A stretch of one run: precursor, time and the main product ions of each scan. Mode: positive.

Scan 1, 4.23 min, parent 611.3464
peaks = {155.0702: 100, 156.0736: 39, 173.0808: 34, 217.1070: 26, 111.0443: 18, 89.0602: 18, 218.1104: 13, 174.0842: 12, 83.0497: 9, 390.1834: 9, 565.2856: 8, 157.0775: 8, 133.0877: 8, 261.1329: 7, 389.1800: 7, 123.0918: 7, 129.0547: 7, 434.2095: 6, 433.2062: 6, 137.0597: 6, 611.3547: 5, 127.0754: 5, 200.2402: 5, 112.0477: 5, 262.1369: 4, 199.0965: 4, 391.1860: 4, 219.1121: 4}

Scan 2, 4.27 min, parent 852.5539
peaks = {103.0757: 100, 87.0446: 53, 129.0911: 39, 147.1015: 37, 89.0602: 27, 85.0654: 26, 200.2371: 22, 173.1172: 20, 117.0912: 16, 133.0859: 14, 104.0802: 5, 177.1145: 4, 131.1065: 4}

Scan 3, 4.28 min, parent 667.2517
peaks = {667.2585: 100, 155.0702: 19, 217.1070: 10, 173.0808: 9, 346.1459: 8, 433.2067: 5, 342.1148: 4, 111.0442: 3, 389.1811: 2, 89.0602: 2, 493.2153: 2, 261.1328: 2, 156.0737: 2, 501.1836: 2, 103.0760: 2, 519.1944: 1, 133.0861: 1, 219.0757: 1, 434.2093: 1, 649.3107: 1, 345.1530: 1, 623.2740: 1, 129.0551: 1, 174.0864: 1, 83.0503: 1, 218.1134: 1, 193.0999: 1, 199.0988: 1}

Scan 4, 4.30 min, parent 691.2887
peaks = {691.2932: 100, 155.0724: 23, 89.0611: 16, 219.0764: 15, 217.1069: 9, 173.0833: 9, 133.0877: 8, 368.1596: 8, 149.0712: 7, 103.0758: 6, 261.1376: 5, 111.0456: 5, 87.0447: 4, 193.1002: 4, 368.6626: 4, 156.0758: 3, 177.1150: 3, 147.1037: 3, 645.2889: 2, 220.0833: 2, 129.0927: 2, 435.1843: 2, 259.1124: 2, 281.1171: 2, 342.1227: 2, 365.1767: 2, 369.1697: 2, 85.0661: 2}

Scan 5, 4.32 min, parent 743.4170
peaks = {155.0702: 100, 173.0808: 34, 156.0736: 28, 89.0602: 26, 217.1069: 23, 111.0443: 18, 133.0859: 11, 174.0842: 11, 261.1330: 10, 218.1103: 8, 137.0597: 8, 83.0497: 8, 389.1800: 7, 129.0547: 6, 743.4235: 5, 199.0964: 5, 433.2074: 5, 157.0753: 5, 127.0754: 5, 390.1837: 4, 262.1360: 4, 109.0651: 4, 101.0600: 4, 112.0477: 4, 477.2327: 3, 434.2104: 3, 87.0446: 3, 181.0857: 3}

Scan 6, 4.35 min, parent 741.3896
peaks = {155.0702: 100, 173.0808: 35, 89.0602: 26, 217.1069: 24, 111.0443: 18, 261.1330: 12, 133.0859: 11, 389.1801: 9, 156.0736: 8, 137.0596: 7, 83.0497: 7, 433.2065: 7, 199.0964: 5, 127.0754: 5, 477.2325: 4, 109.0650: 4, 129.0547: 3, 181.0858: 3, 305.1591: 3}

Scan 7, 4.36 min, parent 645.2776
peaks = {155.0702: 100, 219.0763: 99, 217.1069: 90, 149.0709: 78, 365.1704: 56, 193.0971: 55, 259.1075: 47, 173.0809: 45, 111.0443: 30, 281.1129: 25, 323.1134: 24, 107.0706: 23, 213.1021: 18, 89.0602: 18, 261.1336: 15, 366.1741: 14, 255.1334: 14, 220.0795: 13, 103.0758: 13, 175.0503: 13, 645.2756: 13, 175.0890: 12, 391.1495: 10, 367.1473: 10, 241.0975: 10, 129.0546: 9, 215.1179: 9, 150.0746: 9}

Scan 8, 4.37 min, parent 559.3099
peaks = {167.0814: 100, 359.1346: 54, 149.0708: 27, 123.0917: 19, 103.0757: 16, 89.0602: 13, 441.2128: 12, 360.1375: 12, 315.1447: 11, 83.0861: 11, 168.0850: 9, 133.0859: 8, 147.1015: 5, 442.2164: 4, 87.0445: 3}

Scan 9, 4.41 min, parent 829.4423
peaks = {155.0701: 100, 173.0807: 37, 89.0601: 30, 217.1068: 27, 111.0442: 17, 133.0858: 15, 261.1329: 13, 389.1802: 9, 156.0735: 9, 137.0596: 8, 433.2064: 7, 83.0497: 7, 199.0962: 6, 477.2323: 6, 87.0445: 5, 129.0547: 5, 127.0753: 5, 109.0650: 4, 181.0856: 4, 305.1591: 4, 174.0839: 3}

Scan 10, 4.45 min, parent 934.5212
peaks = {155.0702: 100, 173.0808: 39, 89.0602: 33, 217.1069: 24, 111.0443: 17, 133.0859: 16, 261.1330: 15, 137.0596: 10, 156.0735: 9, 199.0964: 8, 389.1801: 8, 83.0497: 7, 181.0858: 6, 87.0445: 6, 433.2065: 6, 109.0651: 5, 477.2326: 5, 129.0546: 4, 127.0754: 4, 305.1590: 3, 174.0843: 3, 101.0600: 3}

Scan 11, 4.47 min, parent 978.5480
peaks = {155.0702: 100, 173.0809: 40, 89.0602: 35, 217.1069: 23, 111.0443: 17, 133.0860: 16, 261.1330: 15, 137.0597: 11, 199.0965: 8, 156.0736: 8, 87.0446: 8, 389.1809: 8, 181.0858: 7, 129.0547: 7, 83.0497: 6, 433.2070: 5, 127.0754: 5, 109.0651: 5, 477.2325: 4, 174.0841: 4, 305.1592: 3, 81.0705: 3}

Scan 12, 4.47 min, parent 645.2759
peaks = {155.0701: 100, 219.0762: 77, 149.0709: 58, 217.1069: 48, 193.0970: 46, 365.1702: 41, 173.0808: 29, 111.0443: 26, 259.1074: 21, 107.0705: 17, 281.1128: 14, 89.0601: 11, 241.0967: 11, 366.1736: 10, 220.0794: 10, 645.2762: 9, 156.0734: 9, 175.0863: 9, 321.1441: 8, 255.1336: 8, 303.1335: 7, 277.1545: 7, 129.0546: 7, 83.0496: 6, 261.1329: 6, 175.0501: 6, 347.1597: 6, 167.0813: 6}

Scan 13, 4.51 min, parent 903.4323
peaks = {155.0702: 100, 217.1068: 35, 259.1075: 32, 173.0808: 29, 193.0971: 23, 433.2065: 18, 111.0443: 18, 149.0709: 16, 365.1703: 16, 261.1330: 10, 156.0735: 8, 213.1021: 8, 649.3060: 7, 231.1124: 7, 83.0496: 6, 129.0547: 6, 260.1105: 5, 303.1336: 5, 175.0503: 5, 389.1797: 5, 434.2097: 5, 175.0868: 4, 581.2700: 4, 218.1102: 4, 215.1178: 4, 366.1735: 4, 127.0754: 4, 241.0967: 3}

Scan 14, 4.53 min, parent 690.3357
peaks = {155.0702: 100, 219.0762: 81, 149.0709: 56, 217.1069: 54, 193.0971: 50, 365.1705: 50, 645.2761: 48, 173.0808: 31, 259.1075: 29, 111.0443: 23, 646.2801: 21, 107.0706: 21, 281.1132: 20, 89.0602: 12, 366.1739: 11, 241.0969: 11, 255.1337: 10, 220.0795: 10, 321.1439: 10, 156.0736: 9, 303.1337: 8, 277.1544: 8, 175.0864: 7, 347.1599: 7, 167.0814: 7, 261.1330: 7, 218.1098: 7, 435.1754: 6}

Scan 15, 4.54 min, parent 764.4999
peaks = {103.0757: 100, 89.0602: 82, 133.0859: 54, 147.1015: 43, 87.0445: 18, 177.1120: 14, 117.0912: 5, 104.0791: 5, 134.0893: 4, 90.0634: 4, 131.0703: 3}

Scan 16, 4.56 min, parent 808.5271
peaks = {103.0757: 100, 89.0602: 88, 133.0860: 54, 147.1015: 40, 87.0446: 20, 177.1122: 13, 117.0912: 5, 104.0790: 5, 131.0703: 5, 90.0634: 3, 134.0894: 3}

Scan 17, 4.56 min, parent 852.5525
peaks = {103.0757: 100, 89.0602: 84, 133.0860: 54, 147.1015: 40, 87.0446: 22, 177.1122: 13, 117.0913: 6, 104.0791: 5, 131.0703: 5, 90.0635: 4, 148.1046: 3}

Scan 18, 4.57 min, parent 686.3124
peaks = {155.0702: 100, 219.0762: 68, 217.1069: 46, 173.0808: 40, 389.1803: 22, 669.2859: 21, 111.0443: 17, 261.1330: 17, 433.2063: 12, 281.1129: 9, 220.0795: 9, 670.2889: 8, 156.0736: 8, 435.1749: 8, 477.2324: 8, 237.0868: 7, 263.1025: 6, 218.1102: 6, 129.0547: 6, 325.1389: 6, 390.1835: 5, 83.0497: 5, 107.0706: 4, 127.0755: 4, 199.0963: 4, 391.1468: 4, 174.0841: 4, 89.0602: 3}

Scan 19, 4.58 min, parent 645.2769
peaks = {155.0701: 100, 219.0762: 90, 149.0709: 65, 217.1069: 60, 193.0970: 49, 365.1703: 44, 173.0808: 36, 259.1074: 29, 111.0443: 28, 281.1128: 20, 107.0705: 19, 89.0602: 13, 220.0794: 12, 175.0863: 11, 241.0967: 10, 366.1734: 10, 323.1134: 10, 156.0735: 10, 261.1331: 9, 645.2755: 9, 175.0500: 9, 213.1020: 8, 255.1335: 8, 215.1177: 8, 129.0547: 7, 321.1444: 7, 218.1102: 7, 83.0496: 7}

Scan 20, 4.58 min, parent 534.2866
peaks = {517.2639: 100, 155.0702: 96, 149.0961: 49, 173.0808: 39, 217.1068: 37, 518.2671: 36, 111.0443: 32, 103.0757: 27, 89.0602: 23, 239.1275: 15, 133.0860: 15, 177.0910: 12, 113.0599: 12, 121.1013: 11, 147.1015: 10, 499.2531: 10, 261.1328: 9, 156.0737: 8, 473.2378: 8, 195.1016: 8, 83.0496: 6, 221.1171: 6, 131.0855: 6, 455.2266: 6, 519.2697: 5, 150.0995: 5, 129.0546: 5, 193.1221: 5}

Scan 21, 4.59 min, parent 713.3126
peaks = {155.0702: 100, 219.0762: 57, 217.1069: 47, 173.0808: 35, 111.0443: 23, 433.2065: 22, 261.1330: 11, 281.1129: 9, 156.0736: 9, 220.0796: 7, 107.0706: 7, 83.0497: 7, 389.1801: 6, 434.2100: 6, 89.0602: 5, 263.1023: 5, 435.1736: 5, 218.1104: 5, 129.0547: 4, 199.0964: 4, 325.1388: 4, 127.0754: 4, 713.3135: 4, 201.0656: 4, 175.0501: 4, 174.0844: 4}

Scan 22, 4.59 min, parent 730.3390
peaks = {155.0702: 100, 219.0762: 61, 217.1069: 50, 173.0808: 36, 433.2065: 30, 111.0443: 22, 281.1128: 15, 713.3122: 13, 261.1329: 11, 156.0736: 9, 220.0796: 9, 434.2096: 8, 107.0706: 8, 376.1331: 6, 714.3154: 6, 89.0602: 6, 218.1104: 6, 389.1797: 6, 435.1729: 6, 83.0497: 5, 263.1023: 5, 325.1389: 5, 129.0547: 4, 199.0963: 4, 127.0755: 4, 391.1489: 4, 174.0843: 4, 607.2491: 3}

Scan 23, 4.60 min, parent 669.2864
peaks = {155.0701: 100, 219.0762: 58, 217.1068: 41, 173.0808: 38, 111.0443: 18, 389.1801: 17, 261.1329: 13, 156.0736: 9, 433.2062: 9, 220.0794: 8, 281.1127: 7, 237.0866: 7, 83.0497: 6, 263.1025: 6, 129.0546: 5, 325.1390: 5, 89.0602: 5, 127.0755: 5, 477.2328: 4, 199.0963: 4, 435.1745: 4, 218.1104: 4, 390.1833: 4, 175.0501: 4, 174.0839: 3, 107.0706: 3, 101.0600: 3}

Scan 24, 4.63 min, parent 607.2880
peaks = {155.0702: 100, 113.0599: 82, 217.1069: 42, 173.0808: 32, 433.2071: 24, 111.0443: 19, 219.0763: 18, 89.0602: 15, 149.0730: 12, 261.1332: 12, 103.0757: 11, 329.1595: 11, 156.0757: 10, 233.0959: 9, 133.0860: 7, 434.2099: 7, 107.0706: 7, 129.0547: 6, 281.1125: 6, 389.1807: 6, 83.0505: 6, 114.0647: 6, 127.0756: 5, 234.0956: 5, 339.1551: 5, 193.1002: 4, 218.1104: 4, 220.0792: 4}

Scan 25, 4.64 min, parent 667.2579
peaks = {667.2582: 100, 155.0702: 25, 219.0762: 14, 217.1070: 11, 173.0809: 10, 225.0427: 5, 389.1800: 5, 103.0757: 4, 111.0444: 4, 433.2059: 3, 261.1332: 3, 89.0602: 2, 493.2167: 2, 519.1910: 2, 237.0870: 2, 281.1130: 2, 147.1014: 2, 477.2318: 1, 133.0859: 1, 345.1534: 1, 263.1018: 1, 435.1749: 1, 83.0498: 1, 129.0547: 1, 325.1385: 1, 200.2374: 1, 199.0965: 1, 127.0752: 1}

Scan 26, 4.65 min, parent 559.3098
peaks = {167.0814: 100, 359.1346: 33, 149.0709: 18, 123.0918: 15, 168.0850: 9, 360.1376: 7, 83.0861: 7, 441.2126: 6, 315.1448: 4, 155.0701: 3}

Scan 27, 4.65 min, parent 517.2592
peaks = {155.0702: 100, 149.0960: 43, 173.0807: 38, 111.0443: 36, 103.0757: 36, 89.0602: 35, 217.1068: 33, 133.0860: 22, 289.0365: 20, 102.0917: 19, 251.0842: 14, 147.1035: 11, 121.1015: 10, 177.0911: 10, 83.0505: 10, 239.1274: 10, 156.0738: 9, 179.0001: 9, 149.0715: 9, 271.0308: 9, 129.0545: 9, 273.0688: 8, 361.1023: 8, 195.1015: 8, 261.1332: 7, 131.0873: 6, 473.2393: 6, 87.0446: 6}

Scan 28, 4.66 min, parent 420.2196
peaks = {155.0702: 100, 173.0808: 75, 156.0736: 62, 111.0443: 56, 174.0841: 50, 175.0857: 46, 157.0751: 43, 219.1119: 38, 217.1069: 34, 218.1102: 32, 129.0547: 29, 347.1595: 28, 112.0476: 23, 420.2194: 20, 83.0497: 19, 101.0601: 17, 130.0580: 12, 147.0653: 8, 348.1618: 8, 113.0492: 7, 176.0890: 7, 220.1145: 7, 158.0779: 6, 127.0754: 6, 346.1575: 6, 183.1012: 6, 229.1333: 5, 84.0530: 5}

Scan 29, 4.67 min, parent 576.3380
peaks = {167.0814: 100, 359.1346: 50, 149.0709: 19, 123.0918: 17, 441.2127: 17, 360.1377: 11, 168.0850: 9, 83.0860: 6, 442.2163: 6, 315.1448: 6, 103.0757: 5, 155.0701: 4, 523.2915: 4, 89.0602: 3}

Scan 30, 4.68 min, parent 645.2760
peaks = {155.0701: 100, 219.0762: 95, 217.1069: 71, 149.0709: 68, 193.0971: 54, 365.1703: 52, 173.0808: 38, 259.1075: 36, 111.0443: 31, 107.0705: 23, 281.1128: 22, 366.1738: 13, 220.0794: 13, 175.0864: 12, 89.0602: 12, 323.1135: 11, 241.0967: 11, 261.1333: 11, 645.2766: 10, 255.1336: 10, 175.0502: 10, 213.1020: 10, 156.0735: 9, 218.1102: 8, 194.1003: 7, 321.1443: 7, 435.1755: 7, 303.1339: 7}

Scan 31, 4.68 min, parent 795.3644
peaks = {155.0701: 100, 173.0807: 58, 217.1068: 46, 433.2065: 20, 111.0443: 19, 389.1800: 15, 259.1073: 9, 156.0735: 8, 129.0546: 6, 83.0496: 6, 174.0840: 5, 261.1330: 5, 434.2096: 5, 649.3063: 5, 218.1102: 4, 199.0963: 4, 193.0971: 4, 345.1537: 4, 127.0754: 3, 101.0600: 3, 390.1839: 3}

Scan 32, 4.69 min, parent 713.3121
peaks = {155.0702: 100, 217.1068: 48, 219.0762: 45, 173.0808: 36, 433.2065: 24, 111.0443: 19, 261.1331: 12, 389.1801: 8, 89.0601: 8, 281.1127: 8, 156.0735: 8, 83.0497: 7, 107.0705: 6, 220.0794: 6, 129.0547: 5, 434.2096: 5, 199.0963: 5, 435.1735: 5, 103.0756: 5, 225.0425: 5, 218.1102: 4, 713.3104: 4, 263.1018: 4, 127.0756: 4, 101.0602: 4, 174.0842: 4, 477.2316: 4, 133.0858: 3}

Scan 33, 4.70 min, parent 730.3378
peaks = {155.0702: 100, 219.0763: 56, 217.1069: 52, 433.2066: 34, 173.0809: 32, 111.0443: 21, 261.1333: 12, 713.3119: 12, 156.0737: 12, 233.1284: 12, 259.1073: 12, 281.1126: 11, 215.1178: 10, 149.0729: 10, 434.2098: 10, 107.0705: 9, 435.1835: 8, 218.1139: 7, 389.1814: 7, 220.0794: 7, 714.3174: 6, 89.0611: 6, 123.0919: 6, 129.0547: 5, 251.0799: 5, 83.0505: 5, 263.1024: 5, 193.0972: 5}

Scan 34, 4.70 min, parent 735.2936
peaks = {735.2943: 100, 155.0703: 11, 103.0757: 10, 149.0714: 8, 89.0612: 6, 111.0457: 4, 219.0799: 4, 303.0582: 4, 133.0876: 4, 377.0959: 4, 173.0835: 4, 87.0455: 3, 217.1095: 3, 271.0296: 3, 156.0757: 3, 179.0022: 2, 289.0404: 2, 233.0946: 2, 193.0991: 2, 691.3196: 1, 147.1030: 1, 173.0690: 1, 129.0920: 1, 418.1639: 1, 667.2725: 1, 86.0977: 1, 101.0610: 1, 123.0930: 1}

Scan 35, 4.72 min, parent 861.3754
peaks = {155.0702: 100, 219.0762: 47, 861.3725: 37, 217.1069: 37, 149.0709: 36, 259.1075: 33, 173.0808: 30, 193.0971: 30, 111.0443: 22, 365.1703: 21, 213.1021: 15, 433.2064: 15, 175.0866: 11, 175.0504: 10, 323.1132: 8, 83.0496: 8, 261.1332: 8, 156.0736: 7, 107.0706: 7, 215.1184: 6, 89.0603: 6, 260.1111: 6, 241.0969: 5, 391.1470: 5, 367.1396: 5, 581.2743: 5, 303.1335: 5, 429.1762: 5}

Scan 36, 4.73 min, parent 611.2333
peaks = {611.2318: 100, 155.0702: 16, 173.0808: 14, 567.2425: 11, 425.1794: 7, 89.0602: 7, 103.0757: 6, 217.1071: 5, 111.0443: 5, 451.1571: 4, 133.0859: 4, 568.2449: 4, 277.1160: 4, 129.0547: 3, 156.0736: 3, 593.3179: 2, 261.1334: 2, 509.2037: 2, 426.1836: 2, 461.2361: 2, 174.0845: 2, 594.3211: 2, 373.1850: 2, 259.1053: 2, 101.0601: 2, 187.0964: 2, 419.1754: 2, 227.1280: 2}

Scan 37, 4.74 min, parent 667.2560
peaks = {667.2581: 100, 155.0702: 12, 217.1068: 6, 173.0807: 5, 433.2055: 2, 111.0443: 2, 519.1936: 2, 493.2148: 2, 103.0768: 1, 389.1796: 1, 261.1332: 1, 219.0763: 1, 501.1815: 1, 156.0736: 1, 129.0547: 1, 431.1407: 1, 520.1981: 1, 89.0602: 1, 475.2095: 1, 494.2180: 1, 623.2672: 1, 405.1626: 1, 345.1524: 1, 649.3091: 1, 175.0868: 1, 434.2092: 1, 218.1137: 1}

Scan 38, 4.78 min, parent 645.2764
peaks = {219.0762: 100, 155.0701: 100, 217.1069: 88, 149.0709: 77, 193.0970: 56, 365.1703: 52, 173.0808: 44, 259.1075: 42, 111.0443: 34, 323.1133: 24, 107.0705: 24, 281.1129: 22, 213.1019: 17, 89.0602: 14, 261.1331: 14, 175.0862: 13, 175.0501: 13, 366.1736: 12, 220.0794: 12, 255.1336: 11, 218.1103: 10, 645.2751: 10, 367.1389: 9, 156.0733: 9, 215.1176: 9, 435.1759: 9, 241.0971: 8, 260.1105: 8}

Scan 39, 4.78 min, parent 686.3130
peaks = {155.0701: 100, 219.0762: 71, 173.0808: 45, 217.1069: 44, 389.1801: 25, 261.1329: 25, 669.2859: 17, 111.0443: 17, 435.1751: 13, 281.1128: 12, 433.2064: 10, 156.0735: 9, 220.0795: 9, 670.2888: 8, 325.1388: 8, 477.2322: 6, 390.1833: 6, 237.0866: 6, 83.0497: 6, 263.1022: 5, 218.1103: 5, 129.0547: 5, 107.0705: 5, 174.0842: 4, 391.1472: 4, 89.0601: 4, 199.0965: 4, 436.1791: 4}

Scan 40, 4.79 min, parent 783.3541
peaks = {155.0702: 100, 173.0808: 59, 111.0443: 52, 259.1075: 43, 217.1068: 42, 401.1801: 35, 193.0971: 24, 149.0708: 22, 365.1703: 21, 129.0547: 21, 185.0808: 20, 617.2802: 16, 213.1021: 12, 83.0497: 11, 231.1126: 11, 229.1066: 10, 99.0445: 10, 783.3514: 9, 101.0600: 8, 156.0735: 8, 433.2073: 8, 215.1178: 7, 402.1839: 7, 260.1111: 7, 175.0501: 7, 241.0968: 7, 89.0602: 7, 303.1335: 6}

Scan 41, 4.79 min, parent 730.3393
peaks = {155.0701: 100, 219.0761: 68, 217.1068: 56, 173.0807: 36, 433.2063: 34, 111.0442: 20, 281.1127: 16, 261.1329: 13, 107.0705: 10, 713.3120: 10, 156.0734: 9, 220.0793: 9, 434.2097: 9, 325.1389: 8, 389.1800: 7, 435.1728: 7, 218.1102: 6, 89.0601: 6, 263.1024: 5, 376.1328: 5, 83.0496: 5, 199.0962: 4, 714.3146: 4, 129.0546: 4, 391.1479: 4, 607.2501: 3, 127.0754: 3, 174.0840: 3}

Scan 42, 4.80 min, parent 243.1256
peaks = {100.0760: 100, 243.1255: 14, 186.2215: 12, 170.0365: 6, 101.0793: 5, 198.2214: 3, 158.1902: 3}

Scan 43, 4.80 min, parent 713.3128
peaks = {155.0701: 100, 219.0761: 64, 217.1068: 50, 173.0807: 34, 433.2063: 29, 111.0442: 24, 281.1127: 13, 261.1328: 12, 107.0705: 10, 156.0735: 10, 220.0794: 8, 434.2095: 7, 83.0496: 7, 435.1732: 7, 325.1389: 7, 89.0601: 6, 389.1800: 6, 218.1102: 6, 263.1022: 5, 713.3121: 5, 127.0754: 4, 129.0546: 4, 199.0963: 4, 174.0840: 4, 175.0501: 3}

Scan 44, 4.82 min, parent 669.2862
peaks = {155.0701: 100, 219.0761: 70, 217.1068: 44, 173.0807: 38, 111.0442: 21, 389.1800: 20, 261.1328: 17, 281.1126: 11, 433.2065: 10, 220.0794: 9, 156.0734: 9, 325.1388: 9, 237.0866: 8, 669.2860: 7, 435.1744: 7, 263.1021: 7, 83.0496: 7, 218.1101: 5, 390.1837: 5, 127.0754: 5, 477.2323: 5, 129.0546: 4, 199.0965: 4, 107.0705: 4, 89.0601: 4, 174.0842: 4, 391.1469: 3, 175.0501: 3}

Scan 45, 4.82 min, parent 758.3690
peaks = {155.0702: 100, 219.0762: 69, 217.1069: 67, 433.2064: 49, 173.0808: 37, 281.1129: 22, 111.0443: 19, 713.3121: 18, 261.1329: 17, 107.0705: 12, 434.2097: 11, 325.1389: 10, 435.1736: 9, 389.1798: 9, 156.0735: 9, 89.0601: 8, 220.0794: 8, 218.1103: 7, 714.3156: 7, 263.1023: 6, 607.2493: 6, 391.1477: 6, 199.0964: 5, 129.0547: 5, 323.1696: 5, 477.2323: 4, 83.0496: 4, 497.2126: 4}

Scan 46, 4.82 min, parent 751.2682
peaks = {751.2673: 100, 361.1168: 8, 251.0800: 7, 273.0689: 6, 155.0702: 6, 317.0906: 3, 427.1275: 3, 471.1515: 3, 89.0611: 3, 291.0803: 2, 103.0767: 2, 219.0797: 2, 163.0298: 2, 87.0454: 2, 149.0728: 2, 173.0826: 2, 111.0453: 1, 133.0873: 1, 533.1993: 1, 123.0929: 1, 217.1095: 1, 489.1720: 1, 147.1030: 1, 193.0993: 1, 416.6521: 1}

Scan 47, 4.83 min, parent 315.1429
peaks = {155.0702: 100, 99.0444: 40, 315.1439: 18, 156.0736: 10, 83.0497: 8, 127.0755: 8, 111.0443: 7, 271.1173: 5, 113.0600: 4, 129.0545: 3}

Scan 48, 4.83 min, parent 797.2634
peaks = {361.1166: 100, 251.0799: 86, 471.1534: 23, 273.0640: 22, 362.1198: 16, 163.0276: 10, 155.0701: 10, 252.0834: 8, 472.1567: 6, 317.0902: 6, 291.0746: 5, 255.0536: 5, 577.2166: 4, 217.1066: 4, 130.1590: 3}

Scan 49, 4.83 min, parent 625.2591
peaks = {155.0701: 100, 173.0808: 57, 219.0763: 43, 217.1069: 40, 111.0443: 20, 389.1801: 15, 237.0867: 14, 433.2068: 11, 156.0735: 10, 193.0970: 8, 261.1328: 8, 129.0547: 7, 89.0602: 7, 83.0496: 7, 281.1131: 6, 345.1538: 6, 220.0797: 6, 263.1023: 6, 174.0842: 6, 199.0964: 5, 259.1074: 5, 103.0759: 4, 101.0602: 4, 127.0754: 4, 218.1101: 4, 149.0705: 4, 391.1466: 4, 303.1335: 3}

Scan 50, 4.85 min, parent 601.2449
peaks = {155.0702: 100, 219.0762: 65, 193.0970: 47, 173.0809: 41, 217.1068: 37, 149.0709: 34, 111.0443: 30, 89.0602: 26, 261.1333: 20, 259.1070: 13, 175.0868: 13, 129.0547: 13, 435.1745: 12, 156.0735: 11, 133.0859: 11, 83.0497: 10, 103.0757: 10, 321.1440: 9, 123.0917: 9, 220.0791: 9, 365.1701: 8, 101.0600: 7, 87.0446: 6, 175.0505: 5, 127.0768: 5, 323.1186: 5, 213.1049: 5, 147.0669: 5}

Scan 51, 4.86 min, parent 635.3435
peaks = {155.0701: 100, 173.0809: 58, 217.1066: 43, 111.0443: 37, 89.0601: 27, 103.0758: 23, 133.0862: 19, 208.1019: 18, 493.2521: 15, 129.0547: 14, 261.1369: 13, 149.0726: 13, 123.0931: 10, 83.0505: 9, 156.0756: 9, 147.1033: 8, 87.0452: 8, 635.3349: 8, 233.0948: 5, 316.1555: 5, 433.2136: 5, 605.2877: 4, 177.1144: 4, 185.0828: 4, 259.1087: 4, 601.2935: 4, 101.0607: 4, 193.0993: 4}

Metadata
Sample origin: Homo sapiens
MS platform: Q Exactive
Study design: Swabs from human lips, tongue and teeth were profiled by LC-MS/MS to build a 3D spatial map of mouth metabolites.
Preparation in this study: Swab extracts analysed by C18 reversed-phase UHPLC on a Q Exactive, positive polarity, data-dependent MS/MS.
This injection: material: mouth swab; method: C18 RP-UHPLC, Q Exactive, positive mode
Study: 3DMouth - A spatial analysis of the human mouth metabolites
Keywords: Human, Swab, Mouth, Teeth
